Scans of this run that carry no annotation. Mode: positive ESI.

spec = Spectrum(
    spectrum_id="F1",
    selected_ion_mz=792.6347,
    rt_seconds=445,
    m_z=[184.0733, 339.2890, 389.3024, 463.3789, 475.3420, 477.3534, 495.3682, 501.3557, 519.3662, 575.5020, 577.5171, 599.5004, 603.5325, 607.5591, 613.4837, 739.5848, 741.6019, 757.5936, 774.6209, 792.6294],
    relInt=[36, 18, 24, 40, 57, 30, 39, 31, 39, 47, 84, 24, 429, 40, 37, 23, 33, 70, 325, 999]
)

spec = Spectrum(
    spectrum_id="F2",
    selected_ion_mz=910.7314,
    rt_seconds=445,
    m_z=[261.2208, 277.2160, 313.2735, 439.3409, 463.3408, 467.3698, 479.3365, 489.3598, 491.3658, 503.3709, 507.3979, 519.3705, 547.4694, 561.4509, 563.4634, 569.4562, 573.4868, 585.4470, 589.4843, 613.4807, 615.4913, 616.4963, 627.4627, 628.4656, 629.4752, 630.4752, 655.5648, 727.5897, 741.6012, 823.6765, 825.6948, 841.6876, 857.6747, 875.6662, 892.7109, 910.7264],
    relInt=[12, 18, 18, 33, 14, 62, 15, 14, 11, 13, 14, 11, 62, 18, 28, 14, 15, 23, 20, 13, 13, 22, 14, 27, 14, 12, 27, 13, 11, 18, 102, 47, 12, 13, 145, 999]
)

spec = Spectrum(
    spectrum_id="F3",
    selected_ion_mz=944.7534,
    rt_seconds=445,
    m_z=[261.2209, 277.2163, 293.2108, 489.3572, 491.3719, 493.3883, 529.3858, 531.4039, 597.4836, 599.5013, 611.4658, 613.4807, 614.4819, 615.4941, 617.5039, 627.4604, 629.4732, 631.4894, 645.4678, 660.4650, 751.5854, 769.5958, 777.5967, 787.6068, 791.6122, 809.6238, 827.6326, 873.6989, 875.7084, 891.7022, 893.7095, 908.7264, 909.7143, 926.7253, 927.7188, 944.7394],
    relInt=[17, 24, 21, 28, 37, 16, 29, 15, 45, 43, 29, 36, 15, 80, 19, 73, 40, 53, 18, 15, 19, 46, 15, 21, 44, 58, 16, 27, 114, 213, 22, 25, 234, 112, 54, 999]
)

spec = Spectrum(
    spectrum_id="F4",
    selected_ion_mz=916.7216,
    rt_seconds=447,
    m_z=[277.2168, 293.2106, 587.4630, 589.4813, 605.4778, 611.4633, 627.4611, 639.5686, 643.4548, 645.4646, 648.4008, 865.6891, 881.6830, 898.6935, 899.6944],
    relInt=[185, 107, 164, 402, 366, 48, 52, 111, 616, 43, 50, 117, 999, 102, 707]
)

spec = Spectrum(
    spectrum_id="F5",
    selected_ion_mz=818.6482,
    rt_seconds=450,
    m_z=[184.0733, 261.2221, 277.2172, 293.2126, 339.2910, 489.3941, 491.4083, 501.3560, 503.3734, 505.3881, 519.3675, 521.3826, 527.3766, 536.3951, 545.3821, 562.4005, 575.5047, 597.4875, 601.5194, 603.5316, 613.4800, 629.4766, 629.5417, 631.4929, 633.5799, 656.6232, 747.6101, 758.5903, 759.5266, 765.6024, 767.6194, 775.5261, 783.6110, 800.6348, 801.6239, 818.6426],
    relInt=[17, 8, 13, 19, 9, 57, 37, 25, 32, 12, 51, 56, 12, 8, 38, 10, 38, 12, 68, 40, 40, 61, 13, 18, 187, 13, 8, 12, 9, 34, 54, 8, 111, 190, 59, 999]
)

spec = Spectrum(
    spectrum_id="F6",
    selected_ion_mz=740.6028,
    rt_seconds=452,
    m_z=[155.0728, 239.2370, 263.2391, 313.2728, 337.2753, 339.2865, 411.3432, 443.3300, 443.3472, 449.3320, 467.3331, 481.3842, 509.4287, 551.5053, 575.5018, 577.5169, 599.5095, 705.5603, 705.6085, 722.5312, 722.6022, 723.5753, 740.5994],
    relInt=[12, 15, 14, 117, 38, 24, 13, 24, 18, 67, 120, 14, 20, 286, 146, 60, 81, 58, 15, 12, 18, 17, 999]
)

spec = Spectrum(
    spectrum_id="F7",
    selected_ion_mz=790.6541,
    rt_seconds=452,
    m_z=[184.0737, 185.0762, 186.0776, 262.2538, 264.2686, 493.3584, 517.3522, 575.5020, 601.5179, 603.5342, 605.5491, 730.5562, 772.6106, 773.5912, 788.0934],
    relInt=[541, 114, 49, 48, 100, 50, 87, 256, 207, 59, 999, 47, 92, 52, 56]
)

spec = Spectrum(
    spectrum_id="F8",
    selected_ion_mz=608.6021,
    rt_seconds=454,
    m_z=[262.2555, 311.2609, 313.2744, 327.0814, 337.2780, 352.2602, 383.1454, 439.2035, 440.2054, 495.2656, 496.2680, 508.4116, 552.3303, 573.4804, 575.5024, 590.4893, 591.5072, 608.5932],
    relInt=[155, 47, 98, 48, 145, 75, 106, 144, 199, 211, 999, 75, 877, 138, 130, 113, 43, 65]
)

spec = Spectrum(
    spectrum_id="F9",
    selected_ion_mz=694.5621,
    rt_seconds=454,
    m_z=[337.2740, 383.1381, 397.2947, 421.2951, 439.2045, 495.2667, 575.5024, 579.5321, 694.5612],
    relInt=[56, 42, 250, 396, 100, 156, 999, 68, 960]
)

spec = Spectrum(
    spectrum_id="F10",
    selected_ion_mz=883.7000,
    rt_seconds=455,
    m_z=[277.2159, 399.3247, 455.3533, 467.3738, 524.4769, 575.4997, 589.4841, 609.4493, 627.4599, 629.4797, 645.4750, 711.5862, 729.6058, 767.6089, 769.5929, 783.6094, 823.6292, 837.6931, 847.6814, 855.7078, 865.6890, 883.6987],
    relInt=[10, 51, 8, 29, 8, 8, 37, 18, 116, 6, 8, 22, 6, 7, 14, 14, 6, 9, 14, 7, 140, 999]
)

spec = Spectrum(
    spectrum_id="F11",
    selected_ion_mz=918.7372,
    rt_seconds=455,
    m_z=[277.2164, 293.2135, 467.3725, 505.3488, 545.3796, 573.4895, 575.5038, 587.4710, 589.4824, 591.4980, 605.4750, 613.4841, 627.4573, 645.4722, 660.5198, 760.6073, 783.6113, 800.6361, 865.6862, 867.7013, 882.7167, 883.6970, 884.7311, 900.7262, 901.7141, 918.7355],
    relInt=[16, 17, 43, 17, 12, 20, 12, 13, 65, 29, 30, 12, 26, 51, 14, 119, 20, 89, 19, 33, 66, 107, 42, 293, 46, 999]
)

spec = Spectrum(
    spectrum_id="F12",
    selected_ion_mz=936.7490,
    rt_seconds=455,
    m_z=[261.2216, 277.2164, 313.2734, 317.2479, 399.3250, 467.3723, 489.3564, 505.3515, 507.4026, 527.3707, 529.3873, 545.3824, 573.4859, 589.4807, 595.4694, 611.4650, 627.4590, 629.4749, 645.4727, 727.5850, 729.6001, 743.5787, 753.6025, 760.6061, 767.6164, 783.6116, 785.6270, 801.6198, 849.6938, 851.7101, 867.7056, 883.6977, 900.7252, 918.7355, 933.7645, 936.7463],
    relInt=[114, 128, 125, 57, 62, 495, 173, 175, 132, 65, 129, 127, 321, 320, 88, 198, 79, 69, 59, 99, 57, 70, 77, 86, 257, 99, 105, 50, 171, 466, 530, 71, 132, 124, 50, 999]
)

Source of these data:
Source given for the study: Homo sapiens/Rattus norvegicus
Method: QTOF positive mode
Study: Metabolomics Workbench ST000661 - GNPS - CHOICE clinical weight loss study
